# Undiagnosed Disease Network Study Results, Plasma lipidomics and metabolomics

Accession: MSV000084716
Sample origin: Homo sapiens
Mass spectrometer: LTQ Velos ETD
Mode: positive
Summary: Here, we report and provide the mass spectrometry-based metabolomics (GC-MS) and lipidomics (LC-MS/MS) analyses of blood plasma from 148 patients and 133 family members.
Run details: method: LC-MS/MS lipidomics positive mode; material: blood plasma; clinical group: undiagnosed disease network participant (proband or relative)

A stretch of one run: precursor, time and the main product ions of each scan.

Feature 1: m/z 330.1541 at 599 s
mz,intensity
145.1344,89
185.9682,329
207.1214,999
255.0979,82
256.1561,92
268.2641,290
271.2555,87
272.1761,90
312.2311,223
313.1676,312

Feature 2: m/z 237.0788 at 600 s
mz,intensity
93.1267,83
104.0403,570
135.0878,161
159.1181,79
172.1386,99
177.1455,152
201.1892,152
209.0634,129
218.0720,96
219.2035,999

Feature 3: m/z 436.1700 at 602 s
mz,intensity
163.0604,166
165.0569,73
181.0713,23
237.0793,824
238.0799,290
239.0759,999
313.0954,22
387.1092,31

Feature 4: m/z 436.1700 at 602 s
mz,intensity
237.0528,108
238.1574,43
239.1220,171
385.3206,20
386.4711,92
387.1379,999
418.4904,62
419.1805,213

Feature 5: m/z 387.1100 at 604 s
mz,intensity
163.0027,999
164.0202,331
165.0257,682
180.9614,77
182.2021,20
183.0959,29
283.0992,80

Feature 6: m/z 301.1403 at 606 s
mz,intensity
159.0569,70
171.1399,54
217.0544,47
240.1878,999
245.1175,118
255.2120,123
265.1945,56
269.2915,54
283.0963,233
284.2201,78

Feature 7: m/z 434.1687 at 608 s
mz,intensity
237.0478,320
385.0470,999
416.0230,37
417.0407,212

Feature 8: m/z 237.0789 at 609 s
mz,intensity
104.1225,674
107.0707,110
159.1106,94
167.0474,145
175.1644,287
177.1618,286
179.0219,212
191.1464,875
207.2076,67
219.1438,999

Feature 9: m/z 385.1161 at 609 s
mz,intensity
147.0656,24
149.0449,107
163.0605,999
181.0711,180
237.0795,50
281.0512,240
297.0460,40
299.0616,164
385.1167,37

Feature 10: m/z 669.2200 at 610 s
mz,intensity
98.0845,216
99.0966,227
123.0416,255
328.8338,999
350.8372,296
369.1790,354
499.0842,543
607.1348,223
613.2654,342

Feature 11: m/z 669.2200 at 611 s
mz,intensity
535.4182,201
582.3196,259
584.0355,538
587.5314,224
609.2561,288
611.2021,363
613.3313,819
650.4537,563
651.3990,999
652.3722,226

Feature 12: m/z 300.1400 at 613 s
mz,intensity
123.0904,156
193.9380,105
208.0978,126
211.1108,93
242.1324,288
254.3122,111
264.9642,87
271.9998,189
282.1167,478
283.1275,999

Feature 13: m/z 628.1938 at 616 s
mz,intensity
223.0940,279
355.1625,420
371.0971,862
415.3128,468
445.1581,278
543.2045,599
593.1416,570
609.5680,360
610.4097,999
611.4287,901

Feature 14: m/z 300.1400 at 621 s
mz,intensity
125.1289,184
166.2074,240
187.0207,178
194.1265,140
236.1163,186
239.9735,167
241.7440,209
258.1869,320
283.2442,999
300.1373,917

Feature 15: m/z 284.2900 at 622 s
mz,intensity
123.9684,172
152.1846,162
223.0079,129
224.1559,191
241.3043,139
242.1597,128
248.0924,174
266.1971,999
267.1929,457
268.1383,102

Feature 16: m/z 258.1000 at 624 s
mz,intensity
186.1003,88
199.2184,177
208.2346,91
213.1344,159
216.1365,117
216.8494,95
223.0189,107
230.2085,144
239.9120,429
241.1766,999

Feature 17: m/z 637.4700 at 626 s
mz,intensity
341.3328,53
355.6839,45
377.8915,47
502.8863,234
579.3961,37
581.1683,338
606.8910,42
619.5156,47
620.6014,58
629.0710,999

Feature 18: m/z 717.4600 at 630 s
mz,intensity
191.0413,128
410.1506,43
508.1500,21
532.1013,86
588.2068,53
644.2057,358
698.5682,30
700.2295,999

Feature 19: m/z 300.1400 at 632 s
mz,intensity
168.0969,83
190.0833,73
205.1842,64
226.2158,143
254.2020,166
257.0647,68
258.1828,265
264.2666,121
272.1914,40
283.0653,999

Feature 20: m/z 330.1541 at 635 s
mz,intensity
145.1044,75
186.0582,120
258.0976,13
268.2637,5
330.1554,999

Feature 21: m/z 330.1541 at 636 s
mz,intensity
145.0767,91
186.0816,255
207.0849,999
256.2370,79
268.3288,194
270.1506,86
272.2205,106
311.3893,71
312.1768,116
313.1642,178

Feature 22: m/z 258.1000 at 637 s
mz,intensity
111.0301,174
134.0099,124
168.1701,97
183.1370,86
186.0296,135
198.0795,208
216.1281,273
230.1262,142
240.2159,686
241.1862,999

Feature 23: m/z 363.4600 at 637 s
mz,intensity
107.9660,606
109.1006,496
123.1167,477
135.1183,369
149.0227,493
251.0461,999
277.9217,324
307.1076,817
345.1637,374
345.2776,499

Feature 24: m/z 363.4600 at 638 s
mz,intensity
195.1093,142
209.0912,114
247.2419,187
275.1844,129
303.0619,190
305.2250,144
307.1004,310
320.9083,143
345.1966,999
346.3256,354

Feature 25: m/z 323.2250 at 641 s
mz,intensity
122.9207,107
209.0504,188
235.1787,135
249.2154,110
262.3246,137
263.1917,283
265.1138,194
277.1897,219
287.2891,119
305.1884,999

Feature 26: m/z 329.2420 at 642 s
mz,intensity
136.9754,379
183.0500,418
197.0397,342
251.0094,246
252.9312,445
255.1781,819
268.2547,999
269.0479,249
283.2612,246
311.1921,785

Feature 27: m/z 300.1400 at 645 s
mz,intensity
167.1420,79
167.9734,142
228.0685,100
239.9815,166
242.1515,88
253.1261,90
259.0394,129
264.2108,188
282.2047,224
283.1751,999

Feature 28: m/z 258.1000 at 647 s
mz,intensity
123.1403,134
184.1121,142
197.9370,293
200.1128,162
212.1464,161
214.0486,141
216.1595,165
230.1157,151
240.2873,544
241.0818,999

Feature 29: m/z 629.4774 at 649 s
mz,intensity
301.1341,209
337.2565,233
351.2838,240
543.8570,297
545.0549,241
569.3381,352
571.3342,226
573.3645,178
611.3475,999
612.3340,497

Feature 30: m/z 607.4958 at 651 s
mz,intensity
301.0588,174
323.1397,999
329.1506,96
341.2456,49
522.0373,41
547.1923,52
549.4338,38
551.1706,34
589.3840,108
590.3835,27

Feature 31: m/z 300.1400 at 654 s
mz,intensity
109.1038,191
182.0160,296
190.1492,140
198.8817,131
210.0337,213
240.1581,201
258.2669,106
271.0046,184
282.2961,999
283.2133,521

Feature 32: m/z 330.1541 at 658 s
mz,intensity
186.0215,219
207.1132,999
245.0311,104
268.2821,309
269.2317,204
270.0765,86
272.1296,116
284.2691,73
312.2291,197
313.1205,456

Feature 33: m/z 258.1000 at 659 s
mz,intensity
114.0129,45
173.1801,79
198.1931,113
199.1198,57
202.1262,48
212.0545,122
212.9529,90
222.9979,100
240.1230,311
241.0860,999

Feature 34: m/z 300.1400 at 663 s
mz,intensity
172.0591,54
226.2063,130
237.7322,74
240.9711,155
243.2814,63
254.2266,171
264.0444,63
272.3339,71
282.3247,526
283.3216,999

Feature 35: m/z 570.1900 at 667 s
mz,intensity
371.1458,214
372.0206,69
373.0106,267
477.3260,183
478.3633,151
520.1632,76
521.0250,999
551.3958,115
552.3039,95
553.3255,297

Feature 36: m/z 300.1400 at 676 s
mz,intensity
137.0138,125
200.1369,135
212.2109,125
214.8895,200
239.9921,272
247.2402,145
259.9933,114
280.0929,130
282.2164,922
283.2179,999

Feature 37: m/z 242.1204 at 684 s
mz,intensity
128.0655,194
169.1515,415
182.0480,999
183.1228,358
184.0374,124
196.2162,303
197.1886,306
200.1568,297
224.1364,970
225.1393,437

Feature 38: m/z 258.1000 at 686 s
mz,intensity
96.0814,77
168.0720,74
198.0208,86
205.1637,82
212.2264,93
216.1609,201
222.2491,115
230.2462,79
240.2580,696
241.2616,999

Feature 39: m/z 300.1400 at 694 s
mz,intensity
124.0837,51
127.9814,163
168.0039,89
212.1738,122
231.1694,48
240.0392,136
241.1910,57
263.9189,80
282.0464,830
283.1831,999

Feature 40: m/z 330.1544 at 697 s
mz,intensity
145.0912,92
186.0335,278
207.0317,999
258.1879,68
268.1946,160
270.1612,127
272.2149,136
295.1920,117
312.3564,113
313.1806,330

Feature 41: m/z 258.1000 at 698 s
mz,intensity
104.1363,89
139.0749,86
168.0329,79
169.8418,195
203.0402,79
223.1835,109
224.1068,75
226.2220,134
240.2325,619
241.1957,999

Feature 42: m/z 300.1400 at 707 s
mz,intensity
168.0908,257
200.1198,156
212.2075,143
226.1965,182
254.1948,138
258.2040,153
259.1300,224
265.2970,148
272.0401,146
283.2083,999

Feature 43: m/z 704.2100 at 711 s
mz,intensity
223.0376,159
357.0046,186
371.0544,303
373.0078,307
429.1030,332
431.0964,466
445.0020,325
446.1174,307
447.1275,866
668.9376,999

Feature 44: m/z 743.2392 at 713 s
mz,intensity
184.0045,418
385.2620,497
407.8278,652
583.3972,311
607.0622,520
657.9305,999
682.9194,524
684.6442,317
724.6667,610
725.5183,810

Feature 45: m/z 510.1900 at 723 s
mz,intensity
237.0793,999
238.0798,337
239.0758,759
313.0954,40

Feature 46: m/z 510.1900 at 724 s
mz,intensity
237.0392,141
238.0312,73
239.0421,139
461.0132,999

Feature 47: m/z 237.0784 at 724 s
mz,intensity
103.9784,616
105.0263,84
151.1545,70
163.1648,90
177.2045,87
179.1356,124
201.1879,181
218.2616,121
219.1170,999
220.0601,168

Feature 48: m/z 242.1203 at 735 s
mz,intensity
137.0893,61
168.1225,64
169.0975,82
182.0473,317
196.2061,67
197.1175,60
200.1208,184
223.1279,68
224.0490,999
225.2752,174

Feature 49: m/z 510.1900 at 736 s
mz,intensity
98.9182,31
233.8378,34
237.0793,999
238.0795,298
239.0758,795
242.2079,31
273.1197,32
274.8004,34
488.7490,32
492.5892,32

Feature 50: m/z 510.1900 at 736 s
mz,intensity
237.0755,153
238.1910,83
239.0650,138
425.0931,54
450.2137,74
451.2234,54
461.1316,999
491.5993,97
492.5135,128
493.3960,110

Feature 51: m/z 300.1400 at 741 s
mz,intensity
168.1435,181
188.2206,65
205.0591,60
212.0056,64
237.1938,79
241.2569,137
254.1430,69
255.0479,67
282.2672,999
283.3447,646

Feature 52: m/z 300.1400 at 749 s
mz,intensity
126.9975,96
128.0363,92
168.0557,102
212.0933,90
236.1050,115
240.1924,144
241.2308,105
258.0873,192
265.2308,115
283.2278,999

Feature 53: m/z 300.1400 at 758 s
mz,intensity
168.0803,117
180.1008,184
217.9208,118
241.1779,203
242.2496,119
254.0908,99
264.9492,103
282.0958,557
283.1454,999
284.0075,94

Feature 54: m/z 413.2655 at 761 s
mz,intensity
170.9518,25
189.0655,47
269.2049,25
301.1393,739
302.1389,56
324.8936,25
355.2787,31
394.3668,24
395.2997,127
413.2702,999

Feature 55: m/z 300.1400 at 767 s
mz,intensity
95.0553,125
101.0014,145
118.9366,112
188.0970,96
254.0079,327
270.9846,109
281.0163,139
282.2598,489
283.0894,699
300.1371,999

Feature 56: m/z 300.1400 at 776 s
mz,intensity
132.1403,101
168.0729,238
170.1630,175
215.0471,102
240.0718,416
242.2067,113
269.1892,298
270.9788,132
282.2755,368
283.1726,999

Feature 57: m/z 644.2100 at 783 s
mz,intensity
355.1441,158
356.2045,140
357.0539,281
371.1593,167
372.2801,194
373.1987,378
447.1331,226
595.0774,999
609.2202,131
627.5577,82

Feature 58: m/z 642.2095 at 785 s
mz,intensity
168.2056,115
223.0626,173
237.0790,484
277.9116,117
281.0516,201
285.0067,160
341.0182,157
355.0703,999
417.6602,118
624.4312,113

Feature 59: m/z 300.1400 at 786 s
mz,intensity
159.9944,209
224.2144,172
230.1088,129
240.2626,248
244.1706,139
259.1144,189
265.1915,154
280.2941,186
282.0581,613
283.1382,999

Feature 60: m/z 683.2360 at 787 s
mz,intensity
522.1361,168
547.0146,206
595.3460,140
597.4434,172
598.2228,330
623.3572,454
625.4004,516
641.5840,171
665.4111,999
666.3577,203

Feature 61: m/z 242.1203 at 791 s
mz,intensity
154.0986,153
180.1746,154
182.0981,999
183.1215,245
197.1530,136
200.0591,234
200.7857,149
223.1938,124
224.1516,659
225.0383,661

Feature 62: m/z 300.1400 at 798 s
mz,intensity
195.1255,178
198.1800,175
199.1697,161
223.2199,105
241.1043,110
265.0245,360
272.2332,121
282.1529,631
283.2387,999
283.8502,185

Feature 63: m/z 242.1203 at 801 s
mz,intensity
164.1713,239
174.1907,286
182.1723,561
184.1661,222
200.2267,340
206.1645,142
207.1564,148
209.2345,182
224.1745,999
225.1500,551

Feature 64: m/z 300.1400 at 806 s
mz,intensity
112.1381,150
212.1022,143
240.1425,146
254.2401,182
258.2650,119
265.1984,138
270.0630,170
272.2147,254
282.2189,605
283.2992,999

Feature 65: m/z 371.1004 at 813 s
mz,intensity
149.0451,67
266.9990,563
268.9784,38
281.0512,109
285.0098,999
299.0615,55
339.0389,45
355.0700,903

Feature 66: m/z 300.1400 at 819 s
mz,intensity
106.0577,170
139.0540,99
165.1474,111
185.2058,140
212.1312,159
214.0890,91
242.2183,116
253.8440,119
264.0891,145
283.2692,999

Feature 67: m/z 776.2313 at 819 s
mz,intensity
184.0733,487
223.0638,163
266.9988,162
281.0508,269
285.0095,215
299.0620,214
341.0185,295
355.0692,999
359.0276,236
429.0892,119

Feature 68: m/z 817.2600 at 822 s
mz,intensity
265.0806,28
282.9838,999
535.4164,344
547.2465,28
557.4166,301
575.4856,71
799.6286,52

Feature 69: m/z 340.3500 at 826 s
mz,intensity
150.1912,22
242.1858,26
255.2892,22
270.2730,30
284.3035,23
303.3724,35
304.3118,95
305.2903,523
322.3115,152
323.2977,999

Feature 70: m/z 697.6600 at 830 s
mz,intensity
360.2469,133
518.5662,146
536.4667,63
612.1475,54
637.5124,229
638.4431,999
639.4330,386
679.4684,114
680.5017,122
697.6670,91

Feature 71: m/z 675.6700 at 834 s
mz,intensity
184.0732,999
185.0770,312
186.0775,132
303.3039,24
321.3149,35
338.3415,148

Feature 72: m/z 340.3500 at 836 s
mz,intensity
228.2642,20
242.2299,31
256.2585,25
269.2735,22
284.2701,22
303.3083,39
304.3330,46
305.3177,454
323.3522,999

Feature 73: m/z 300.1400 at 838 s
mz,intensity
144.0714,225
200.1307,164
211.1898,176
214.0247,149
240.2792,355
257.2384,132
258.1980,281
282.2019,685
283.2565,999
284.0304,211

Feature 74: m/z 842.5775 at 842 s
mz,intensity
251.0350,852
499.5143,536
656.3091,747
697.5411,999
706.6540,520
738.4786,524
757.1782,688
804.5446,499
808.6302,629
823.9695,706

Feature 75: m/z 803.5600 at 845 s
mz,intensity
203.0301,60
204.0745,44
219.1007,999
220.0968,763
221.1220,180
729.3300,38
730.3040,97
784.7829,41
785.7448,112
786.4323,244

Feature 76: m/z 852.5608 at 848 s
mz,intensity
765.3475,763
766.8781,530
781.5130,351
792.4127,861
793.4900,701
794.7772,537
808.3569,333
816.4227,513
834.6907,480
835.4556,999

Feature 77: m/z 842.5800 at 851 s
mz,intensity
255.1803,68
289.1068,117
411.4232,145
559.7823,95
657.3340,88
724.3591,304
757.5130,999
813.0574,143
824.5408,406
825.6597,205

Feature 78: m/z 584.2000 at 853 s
mz,intensity
236.9947,199
238.0247,85
239.0051,138
311.0327,23
313.0974,27
371.0399,23
373.0181,51
534.9789,999
535.5818,20

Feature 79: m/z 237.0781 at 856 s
mz,intensity
103.9937,999
123.0209,97
159.0358,113
163.0648,75
177.2307,185
179.0467,154
191.1731,94
201.0926,80
218.1449,141
219.2043,781

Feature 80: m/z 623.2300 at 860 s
mz,intensity
170.9665,154
197.1017,138
199.1721,138
239.2517,130
313.2234,999
367.3185,175
511.2544,188
567.2653,952
605.5039,273
614.9254,144

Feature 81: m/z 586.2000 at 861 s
mz,intensity
237.0792,696
238.0797,432
239.0757,999
240.0767,244
241.0721,152
313.0945,74
314.0952,25
315.0918,21

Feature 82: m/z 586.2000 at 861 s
mz,intensity
237.1090,112
238.1613,74
239.0693,160
240.1483,58
241.1711,49
313.1995,29
373.2104,23
375.2573,24
536.3585,122
537.1376,999

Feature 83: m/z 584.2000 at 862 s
mz,intensity
237.0794,999
238.0799,320
239.0759,508
311.0982,42
312.0986,30
313.0955,56

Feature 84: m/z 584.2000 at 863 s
mz,intensity
236.9818,180
237.9909,69
238.9914,131
313.0019,21
371.1217,24
372.9983,50
534.9870,999

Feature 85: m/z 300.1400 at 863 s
mz,intensity
90.0596,244
122.9863,449
209.0586,384
223.1739,242
250.2385,231
254.1034,312
272.2366,210
282.2503,956
283.1372,999
294.9261,205

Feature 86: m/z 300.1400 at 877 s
mz,intensity
188.0909,149
213.0331,240
215.2003,138
224.8460,129
239.2754,108
240.0433,198
255.2056,125
258.1218,116
282.2582,547
283.2169,999

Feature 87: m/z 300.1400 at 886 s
mz,intensity
154.1116,192
168.0726,392
209.2455,136
225.9122,273
236.1674,208
242.1694,121
245.1710,316
258.1800,165
282.0773,639
283.1838,999

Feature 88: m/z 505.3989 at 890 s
mz,intensity
351.3335,53
417.2255,57
445.2012,175
447.2043,67
461.2020,69
469.3301,75
487.3053,484
488.1918,139
496.7026,999
497.3502,389

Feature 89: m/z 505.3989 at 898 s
mz,intensity
213.1869,62
385.3938,51
417.3016,56
419.8347,62
431.3596,73
445.3360,120
469.3189,78
487.3559,802
488.3676,130
496.9983,999

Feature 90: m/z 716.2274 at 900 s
mz,intensity
223.0634,142
237.0794,676
266.9990,141
281.0509,260
285.0096,251
299.0613,160
341.0175,438
355.0699,999
359.0287,286
429.0885,153

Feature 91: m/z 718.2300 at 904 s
mz,intensity
355.2211,193
371.0526,170
373.1854,206
429.1754,534
430.1490,366
431.0788,999
446.1818,200
447.1072,367
669.1152,892
683.2985,550

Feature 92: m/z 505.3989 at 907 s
mz,intensity
197.2051,105
370.8727,99
431.2807,112
445.2852,258
487.3910,582
488.4689,193
495.9353,78
496.8368,999
497.4564,243
505.3982,178

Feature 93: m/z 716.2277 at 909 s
mz,intensity
184.0732,134
223.0635,169
237.0791,628
281.0510,298
285.0095,219
299.0610,181
341.0175,453
355.0695,999
359.0284,307
429.0874,177

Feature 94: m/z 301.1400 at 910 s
mz,intensity
123.0291,34
146.8764,44
226.0525,29
227.1622,38
240.2744,999
241.2414,32
242.0615,54
259.0869,29
283.1585,132
284.1279,70

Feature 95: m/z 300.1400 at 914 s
mz,intensity
95.1212,225
168.0068,168
240.2142,175
245.1620,288
246.0728,163
256.1477,768
259.0373,195
264.1881,251
282.2846,999
283.1953,689

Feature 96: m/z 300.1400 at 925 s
mz,intensity
158.8344,71
201.0338,75
240.1361,148
241.2318,99
253.1616,147
254.1567,73
258.0521,141
265.2019,87
282.0874,457
283.0472,999

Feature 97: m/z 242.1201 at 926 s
mz,intensity
81.0638,197
85.0820,199
128.0878,213
142.0793,234
169.0828,239
182.0516,999
196.0334,299
206.1700,248
224.1751,906
225.2083,981

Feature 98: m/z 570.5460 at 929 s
mz,intensity
135.0502,116
137.0587,68
149.0530,63
225.1661,511
254.3178,224
271.3314,90
272.3017,999
328.3125,149
496.5140,139
553.4131,94

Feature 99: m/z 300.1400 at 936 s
mz,intensity
156.1094,136
159.1877,88
227.0840,119
240.0602,355
241.0350,238
254.1440,100
261.2860,102
277.1987,145
282.1917,700
283.1785,999

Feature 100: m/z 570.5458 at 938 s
mz,intensity
123.0865,61
135.0026,95
149.0688,66
225.1437,468
254.2262,198
271.2842,76
272.2278,999
328.2808,146
496.4614,132
514.1758,263

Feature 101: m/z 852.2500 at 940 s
mz,intensity
282.9044,999
354.9919,88
356.0884,52
357.0909,55
431.0519,37
503.0566,31
570.4493,425
592.4044,462
610.4620,96
816.9208,206

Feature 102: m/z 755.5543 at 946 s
mz,intensity
95.0852,61
109.1010,41
184.0731,992
185.0768,119
225.2210,69
272.2962,97
299.2578,54
346.3319,39
359.3280,61
570.5471,999

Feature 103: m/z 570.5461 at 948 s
mz,intensity
123.0513,55
135.0290,104
137.0509,50
149.1621,66
225.1358,462
254.2560,225
272.2807,999
328.3964,160
496.4967,126
553.4391,86

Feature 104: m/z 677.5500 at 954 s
mz,intensity
184.0732,999
185.0768,289
186.0775,125

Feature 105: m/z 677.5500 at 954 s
mz,intensity
184.0159,999
185.0124,325
186.0373,159
659.5177,117

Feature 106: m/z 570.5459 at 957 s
mz,intensity
123.0942,58
135.0955,94
137.0436,66
149.0339,66
207.0943,57
225.1344,425
271.2688,72
272.2451,999
328.2715,162
496.4214,125

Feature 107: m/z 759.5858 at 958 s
mz,intensity
184.1171,586
281.0290,251
283.1606,360
502.9565,343
572.6006,329
699.5439,557
700.4453,930
701.4016,960
741.5405,999
742.5206,470

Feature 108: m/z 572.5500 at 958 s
mz,intensity
134.9974,124
225.1184,512
226.1197,409
254.2079,216
255.2192,197
272.1964,999
273.1942,996
328.2549,120
329.2129,193
497.4216,230

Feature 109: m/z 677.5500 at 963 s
mz,intensity
124.9998,23
184.0733,999
185.0769,294
186.0777,129

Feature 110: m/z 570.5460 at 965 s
mz,intensity
134.9986,111
137.0874,59
149.0618,85
163.1055,52
225.1352,535
254.3045,210
271.2171,95
272.2246,999
328.2683,205
496.4198,141

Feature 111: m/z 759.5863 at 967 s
mz,intensity
184.0915,392
281.0990,458
430.0435,481
504.1296,384
697.4421,379
698.7526,412
699.5192,940
700.4659,886
701.3967,999
741.6488,922

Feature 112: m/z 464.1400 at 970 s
mz,intensity
149.0446,234
151.0415,79
341.0156,214
342.0192,164
343.0148,999
359.0258,152
360.0285,120
361.0255,735
397.4214,51
431.0852,359

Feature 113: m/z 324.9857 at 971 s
mz,intensity
123.0136,137
151.1595,92
165.0135,104
264.9742,183
267.1976,171
289.3251,144
306.1214,166
307.2826,999
308.1834,109
324.9865,888

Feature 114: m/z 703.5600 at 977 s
mz,intensity
184.0398,999
185.0270,285
186.0281,116
684.5733,38
685.5757,143

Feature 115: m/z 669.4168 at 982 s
mz,intensity
176.8679,86
231.2943,126
463.1855,85
505.4326,104
544.5791,417
545.5997,541
609.5962,138
611.4009,999
651.6343,550
652.7921,90

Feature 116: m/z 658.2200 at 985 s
mz,intensity
163.0605,66
237.0794,999
238.0800,313
239.0761,425
311.0980,53
312.0987,24
313.0955,44

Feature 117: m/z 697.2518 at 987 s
mz,intensity
262.0967,54
516.4393,398
517.3595,204
518.4506,58
534.4373,228
535.3925,48
638.3511,999
678.5896,77
679.4177,145
680.4597,122

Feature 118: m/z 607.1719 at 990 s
mz,intensity
133.0317,55
148.9516,69
162.9914,761
181.1055,52
237.0286,999
281.0119,51
311.0686,864
385.0567,781
551.2485,105
589.4661,55
